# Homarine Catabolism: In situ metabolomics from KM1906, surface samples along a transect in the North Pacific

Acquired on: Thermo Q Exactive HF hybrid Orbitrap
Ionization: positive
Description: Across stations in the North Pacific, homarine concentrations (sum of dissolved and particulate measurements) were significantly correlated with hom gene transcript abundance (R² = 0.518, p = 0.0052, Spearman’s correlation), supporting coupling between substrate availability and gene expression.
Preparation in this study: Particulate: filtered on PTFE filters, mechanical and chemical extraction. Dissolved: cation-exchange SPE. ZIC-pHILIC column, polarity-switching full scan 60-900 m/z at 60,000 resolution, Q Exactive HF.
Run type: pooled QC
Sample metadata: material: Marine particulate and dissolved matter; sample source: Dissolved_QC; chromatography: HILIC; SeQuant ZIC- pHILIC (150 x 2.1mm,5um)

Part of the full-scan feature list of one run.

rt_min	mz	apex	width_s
8.25	86.036	1.8e4	11
8.27	143.082	5.2e4	21
8.27	279.903	1.7e4	43
8.29	141.114	8.9e4	139
8.29	417.050	2.5e4	67
8.29	324.217	1.8e4	43
8.30	222.113	4.8e4	21
8.30	196.081	1.8e4	35
8.30	174.039	1.7e4	19
8.32	121.032	7.3e4	3
8.32	111.056	7.0e4	25
8.32	107.050	2.9e4	29
8.32	117.066	2.5e4	25
8.33	140.107	2.9e4	61
8.33	199.018	2.2e4	22
8.35	193.010	3.9e4	25
8.35	258.118	2.8e4	19
8.35	202.922	2.2e4	41
8.36	218.063	2.7e4	20
8.36	77.039	2.3e4	6
8.38	185.092	2.2e4	22
8.39	168.066	3.6e4	28
8.41	167.922	3.3e4	22
8.41	343.154	1.7e4	21
8.44	138.028	3.3e4	17
8.44	113.033	1.9e4	22
8.46	156.052	4.3e4	15
8.46	147.973	2.7e4	21
8.46	313.176	2.6e4	25
8.47	97.017	5.4e4	34
8.47	335.986	3.6e4	15
8.47	164.046	2.5e4	21
8.47	157.097	2.3e4	78
8.47	140.871	1.8e4	19
8.47	227.264	1.8e4	8
8.49	154.057	6.3e4	20
8.49	148.097	6.1e4	27
8.49	337.983	4.6e4	24
8.49	144.063	2.9e4	23
8.50	152.057	8.6e4	24
8.50	123.028	5.6e4	19
8.50	165.924	3.3e4	23
8.50	134.081	3.0e4	14
8.50	146.118	2.8e4	23
8.50	142.869	2.0e4	20
8.50	156.038	1.9e4	16
8.54	123.085	8.0e4	19
8.54	285.145	1.8e4	23
8.54	185.154	1.7e4	13
8.55	122.035	5.1e4	21
8.55	237.153	2.9e4	16
8.55	89.060	2.1e4	54
8.55	166.888	2.0e4	12
8.55	425.267	1.7e4	13
8.57	149.971	2.8e4	15
8.57	114.055	2.5e4	21
8.57	207.049	2.3e4	16
8.58	159.157	2.2e4	137
8.58	132.066	1.9e4	25
8.60	366.374	1.7e4	41
8.62	112.040	6.4e4	19
8.62	475.110	1.9e4	48
8.62	447.348	1.8e4	4
8.62	179.064	1.8e4	32
8.63	165.058	5.2e4	18
8.66	84.058	2.5e4	28
8.66	84.081	2.0e4	30
8.68	185.068	7.7e4	25
8.68	166.050	7.1e4	26
8.68	97.040	6.5e4	28
8.68	96.056	6.5e4	8
8.68	120.056	5.1e4	9
8.68	85.052	4.2e4	8
8.68	180.102	3.5e4	24
8.68	84.056	3.4e4	15
8.68	107.061	3.1e4	6
8.68	141.038	2.5e4	19
8.68	148.112	2.5e4	57
8.68	108.045	2.3e4	17
8.68	210.930	2.2e4	75
8.68	128.107	1.8e4	39
8.68	97.051	1.8e4	19
8.69	69.045	4.1e4	13
8.69	122.097	2.5e4	64
8.69	73.085	2.4e4	110
8.69	162.907	1.8e4	19
8.69	73.040	1.7e4	11
8.71	129.103	2.6e4	38
8.72	160.097	9.5e4	21
8.72	79.125	2.7e4	16
8.72	136.040	1.9e4	21
8.72	153.077	1.7e4	19
8.72	198.128	1.7e4	8
8.74	369.135	2.6e4	41
8.74	116.127	2.6e4	65
8.74	447.348	2.0e4	22
8.74	145.986	2.0e4	51
8.74	114.067	1.9e4	57
8.74	129.066	1.9e4	21
8.74	157.170	1.8e4	82
8.75	124.100	7.9e4	4
8.75	96.045	6.6e4	21
8.75	125.131	6.1e4	20
8.75	138.055	6.1e4	6
8.75	382.131	6.0e4	5
8.75	145.097	2.8e4	20
8.75	261.144	2.4e4	59
8.75	151.097	2.2e4	27
8.75	124.040	2.0e4	79
8.75	73.066	2.0e4	43
8.75	176.140	2.0e4	18
8.75	108.081	1.9e4	34
8.75	115.051	1.7e4	23
8.75	144.081	1.7e4	11
8.75	127.062	1.7e4	8
8.77	172.116	9.5e4	195
8.77	166.087	2.6e4	16
8.79	200.071	3.0e4	15
8.79	215.080	2.3e4	8
8.79	128.071	1.8e4	17
8.79	355.935	1.7e4	20
8.80	243.207	2.0e4	45
8.80	227.259	1.8e4	8
8.80	102.067	1.8e4	26
8.80	244.264	1.7e4	24
8.82	60.058	3.7e4	68
8.82	164.071	2.7e4	20
8.82	212.212	2.0e4	89
8.82	107.090	1.8e4	17
8.83	186.186	2.1e4	69
8.83	324.217	1.8e4	19
8.83	319.055	1.8e4	33
8.83	81.135	1.7e4	12
8.85	170.101	3.5e4	18
8.85	227.261	2.2e4	46
8.85	162.985	2.1e4	94
8.85	384.359	1.8e4	25
8.85	452.882	1.8e4	41
8.86	218.937	7.7e4	43
8.86	256.059	3.6e4	32
8.86	420.333	2.5e4	157
8.86	209.013	2.1e4	27
8.86	75.094	1.9e4	130
8.86	105.069	1.9e4	21
8.86	217.118	1.9e4	26
8.86	192.123	1.8e4	8
8.86	169.123	1.8e4	31
8.86	212.165	1.7e4	17
8.86	230.175	1.7e4	30
8.88	229.082	2.8e4	19
8.88	128.144	2.2e4	42
8.88	430.025	2.0e4	30
8.90	230.049	6.3e4	21
8.90	152.128	1.8e4	7
8.90	445.166	1.8e4	38
8.91	402.885	1.9e4	12
8.91	252.046	1.8e4	13
8.93	240.919	3.9e4	30
8.93	213.094	1.9e4	11
8.93	115.087	1.7e4	7
8.94	127.051	7.6e4	18
8.94	356.881	5.5e4	32
8.94	235.042	4.4e4	15
8.94	381.298	2.0e4	18
8.96	234.918	6.3e4	33
8.96	203.956	2.6e4	31
8.96	126.075	1.9e4	11
8.96	230.065	1.7e4	35
8.97	213.060	7.3e4	19
8.97	156.085	2.7e4	16
8.99	180.984	9.1e4	18
8.99	122.007	2.4e4	32
8.99	154.059	2.2e4	31
8.99	395.920	1.9e4	13
8.99	198.128	1.7e4	39
9.00	191.111	4.9e4	148
9.00	77.039	3.4e4	21
9.00	161.092	2.8e4	20
9.00	68.050	1.8e4	87
9.02	141.984	1.8e4	9
9.02	129.957	1.7e4	8
9.04	202.922	4.3e4	24
9.04	166.975	2.8e4	38
9.04	222.950	2.0e4	42
9.04	313.176	1.9e4	20
9.05	168.946	6.4e4	28
9.05	250.051	5.2e4	134
9.05	78.956	2.9e4	39
9.05	316.189	2.8e4	38
9.05	174.113	2.1e4	39
9.05	318.301	1.9e4	10
9.05	252.025	1.8e4	24
9.07	300.885	5.1e4	29
9.07	188.027	3.9e4	18
9.07	378.863	3.1e4	25
9.07	332.186	1.9e4	87
9.07	186.197	1.8e4	11
9.08	137.984	4.5e4	30
9.08	118.050	3.7e4	13
9.08	274.910	2.0e4	22
